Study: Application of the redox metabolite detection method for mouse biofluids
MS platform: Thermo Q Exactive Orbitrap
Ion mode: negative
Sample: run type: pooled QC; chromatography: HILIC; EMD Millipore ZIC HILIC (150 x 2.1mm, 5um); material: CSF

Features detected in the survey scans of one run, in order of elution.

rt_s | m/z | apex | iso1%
624 | 471.025 | 2.7e4 | -
624 | 390.049 | 2.7e4 | -
626 | 361.022 | 5.7e4 | -
626 | 253.002 | 4.4e4 | -
626 | 149.010 | 3.5e4 | -
626 | 134.047 | 3.4e4 | -
626 | 305.052 | 3.4e4 | -
626 | 304.067 | 3.1e4 | -
626 | 312.172 | 3.1e4 | -
626 | 188.020 | 3.0e4 | -
626 | 389.986 | 2.8e4 | -
628 | 96.977 | 9.9e4 | -
628 | 247.031 | 9.6e4 | -
628 | 391.013 | 3.0e4 | -
628 | 350.995 | 2.7e4 | -
629 | 275.125 | 4.7e4 | -
630 | 103.004 | 1.5e5 | -
630 | 192.973 | 8.6e4 | -
630 | 222.915 | 6.0e4 | -
630 | 366.068 | 3.4e4 | -
630 | 96.985 | 3.3e4 | -
631 | 295.885 | 8.3e4 | -
631 | 416.947 | 5.4e4 | -
631 | 278.998 | 4.8e4 | -
632 | 426.937 | 3.5e5 | 17
632 | 570.998 | 2.1e5 | -
632 | 260.993 | 1.5e5 | -
632 | 359.043 | 1.5e5 | -
632 | 409.043 | 1.3e5 | -
632 | 110.991 | 1.2e5 | -
632 | 276.987 | 1.2e5 | -
632 | 427.053 | 1.1e5 | -
632 | 321.985 | 9.0e4 | -
632 | 381.050 | 7.0e4 | -
632 | 86.025 | 6.6e4 | -
632 | 297.883 | 6.4e4 | -
632 | 393.049 | 6.3e4 | -
632 | 350.975 | 6.2e4 | -
632 | 206.031 | 5.8e4 | -
632 | 294.083 | 5.6e4 | -
632 | 275.013 | 5.5e4 | -
632 | 198.954 | 5.3e4 | -
632 | 197.007 | 5.1e4 | -
632 | 362.993 | 5.1e4 | -
632 | 201.004 | 5.0e4 | -
632 | 112.004 | 4.4e4 | -
632 | 162.960 | 3.5e4 | -
632 | 277.995 | 3.5e4 | -
632 | 258.921 | 3.4e4 | -
632 | 170.994 | 3.2e4 | -
632 | 122.033 | 2.9e4 | -
632 | 123.056 | 2.8e4 | -
632 | 459.906 | 2.8e4 | -
633 | 228.932 | 4.4e4 | -
634 | 172.958 | 2.0e5 | -
634 | 156.943 | 1.2e5 | -
634 | 198.986 | 1.2e5 | -
634 | 154.947 | 6.0e4 | -
634 | 232.925 | 4.2e4 | -
634 | 185.118 | 3.9e4 | -
634 | 150.002 | 3.7e4 | -
634 | 121.041 | 2.9e4 | -
634 | 318.966 | 2.8e4 | -
637 | 380.047 | 1.1e5 | -
637 | 100.040 | 1.1e5 | -
637 | 145.051 | 6.6e4 | -
637 | 188.939 | 5.9e4 | -
637 | 122.968 | 5.8e4 | -
637 | 140.978 | 5.2e4 | -
637 | 140.012 | 5.0e4 | -
637 | 180.958 | 3.5e4 | -
637 | 206.950 | 3.1e4 | -
637 | 197.977 | 2.9e4 | -
637 | 102.020 | 2.9e4 | -
637 | 172.025 | 2.8e4 | -
639 | 426.938 | 3.1e5 | 12
639 | 570.998 | 1.9e5 | -
639 | 259.985 | 1.6e5 | -
639 | 182.010 | 1.4e5 | -
639 | 375.038 | 1.3e5 | -
639 | 260.993 | 1.3e5 | -
639 | 351.057 | 8.8e4 | -
639 | 276.987 | 7.3e4 | -
639 | 350.975 | 6.0e4 | -
639 | 361.022 | 5.3e4 | -
639 | 416.947 | 5.0e4 | -
639 | 364.992 | 4.9e4 | -
639 | 349.041 | 4.6e4 | -
639 | 193.035 | 4.3e4 | -
639 | 362.993 | 4.1e4 | -
639 | 275.013 | 3.9e4 | -
639 | 278.998 | 3.7e4 | -
639 | 243.062 | 3.0e4 | -
641 | 578.961 | 3.4e5 | 25
641 | 136.033 | 2.5e5 | -
641 | 365.037 | 2.1e5 | 13
641 | 273.073 | 1.2e5 | -
641 | 345.058 | 6.9e4 | -
641 | 217.035 | 4.5e4 | -
641 | 198.004 | 3.3e4 | -
641 | 428.990 | 3.2e4 | -
641 | 155.071 | 3.2e4 | -
641 | 213.982 | 3.1e4 | -
641 | 93.001 | 2.9e4 | -
641 | 183.103 | 2.7e4 | -
642 | 333.059 | 3.1e4 | -
643 | 229.986 | 1.9e5 | -
643 | 177.004 | 1.1e5 | -
643 | 348.956 | 6.9e4 | -
643 | 303.975 | 4.3e4 | -
643 | 407.008 | 3.8e4 | -
643 | 350.926 | 3.4e4 | -
643 | 199.991 | 3.3e4 | -
643 | 421.024 | 3.3e4 | -
643 | 187.098 | 3.1e4 | -
643 | 404.028 | 3.0e4 | -
645 | 135.024 | 1.2e5 | -
645 | 96.977 | 8.4e4 | -
645 | 78.959 | 7.9e4 | -
645 | 409.044 | 7.5e4 | -
645 | 326.974 | 6.8e4 | -
645 | 116.035 | 5.2e4 | -
645 | 427.054 | 5.1e4 | -
645 | 135.021 | 4.2e4 | -
647 | 391.033 | 3.6e5 | 19
647 | 407.028 | 3.3e5 | 19
647 | 425.039 | 1.4e5 | -
647 | 390.037 | 1.0e5 | -
647 | 260.992 | 9.9e4 | -
647 | 406.032 | 7.4e4 | -
647 | 570.998 | 7.0e4 | -
647 | 364.991 | 4.7e4 | -
647 | 275.013 | 3.2e4 | -
647 | 381.049 | 2.7e4 | -
648 | 790.942 | 3.9e5 | 35
648 | 75.009 | 3.1e5 | -
648 | 426.937 | 2.4e5 | 19
648 | 259.984 | 2.2e5 | -
648 | 602.988 | 2.1e5 | -
648 | 135.024 | 1.8e5 | -
648 | 480.983 | 1.7e5 | -
648 | 261.948 | 1.3e5 | -
648 | 392.016 | 1.2e5 | -
648 | 155.000 | 1.1e5 | -
648 | 321.985 | 7.6e4 | -
648 | 276.987 | 7.5e4 | -
648 | 229.986 | 7.1e4 | -
648 | 261.966 | 6.0e4 | -
648 | 473.170 | 6.0e4 | -
648 | 350.975 | 5.4e4 | -
648 | 398.957 | 5.3e4 | -
648 | 496.957 | 4.5e4 | -
648 | 200.174 | 4.4e4 | -
648 | 389.018 | 3.9e4 | -
648 | 113.061 | 3.8e4 | -
648 | 277.996 | 3.4e4 | -
648 | 200.986 | 3.2e4 | -
648 | 111.020 | 3.2e4 | -
648 | 224.083 | 3.1e4 | -
648 | 352.041 | 3.1e4 | -
648 | 379.966 | 2.8e4 | -
650 | 228.984 | 8.3e4 | -
650 | 135.039 | 4.7e4 | -
650 | 580.956 | 4.5e4 | -
650 | 328.938 | 4.4e4 | -
650 | 307.048 | 3.4e4 | -
652 | 157.012 | 3.9e5 | -
652 | 137.034 | 3.6e5 | -
652 | 121.030 | 3.0e5 | -
652 | 456.993 | 2.0e5 | 22
652 | 310.988 | 1.9e5 | -
652 | 161.046 | 7.5e4 | -
652 | 704.973 | 7.0e4 | -
652 | 556.980 | 4.5e4 | -
652 | 438.995 | 4.1e4 | -
653 | 474.964 | 1.3e5 | 13
653 | 445.004 | 3.4e4 | -
654 | 135.035 | 2.4e5 | -
654 | 452.982 | 2.3e5 | 21
654 | 135.034 | 1.8e5 | -
654 | 72.993 | 8.7e4 | -
654 | 689.009 | 8.0e4 | 23
654 | 710.990 | 7.9e4 | -
654 | 244.962 | 6.7e4 | -
654 | 207.005 | 6.1e4 | -
654 | 262.972 | 5.7e4 | -
654 | 134.047 | 4.1e4 | -
654 | 576.031 | 3.1e4 | -
655 | 415.037 | 1.8e5 | 21
655 | 667.025 | 3.8e4 | -
655 | 572.944 | 2.8e4 | -
656 | 309.992 | 5.7e4 | -
656 | 439.023 | 4.8e4 | -
656 | 726.956 | 4.0e4 | -
656 | 134.988 | 4.0e4 | -
656 | 159.066 | 3.1e4 | -
656 | 481.986 | 2.9e4 | -
656 | 131.071 | 2.8e4 | -
658 | 365.084 | 9.6e4 | 17
658 | 682.992 | 5.2e4 | -
